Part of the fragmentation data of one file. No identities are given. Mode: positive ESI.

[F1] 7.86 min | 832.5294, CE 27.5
69.267  426; 184.073  1000

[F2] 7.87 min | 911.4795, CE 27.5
98.346  469; 124.937  1000; 509.201  663

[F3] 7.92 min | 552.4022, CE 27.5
68.929  796; 184.073  1000

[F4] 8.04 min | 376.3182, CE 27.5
108.042  816; 376.314  1000

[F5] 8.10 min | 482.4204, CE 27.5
85.028  651; 89.059  1000; 107.967  566

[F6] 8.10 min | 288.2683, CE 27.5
288.268  1000

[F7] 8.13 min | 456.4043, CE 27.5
68.938  338; 85.028  1000; 456.402  858

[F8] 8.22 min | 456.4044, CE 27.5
68.926  388; 68.940  309; 85.028  1000; 456.404  819

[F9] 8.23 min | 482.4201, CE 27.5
85.028  630; 89.060  940; 107.967  982; 133.086  638; 329.242  1000; 482.418  543

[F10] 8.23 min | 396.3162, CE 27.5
98.343  302; 107.966  513; 396.316  1000

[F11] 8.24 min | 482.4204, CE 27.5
85.028  890; 89.060  1000; 107.967  615; 482.418  647

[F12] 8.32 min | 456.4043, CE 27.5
69.235  263; 85.028  1000; 98.346  272; 456.400  665
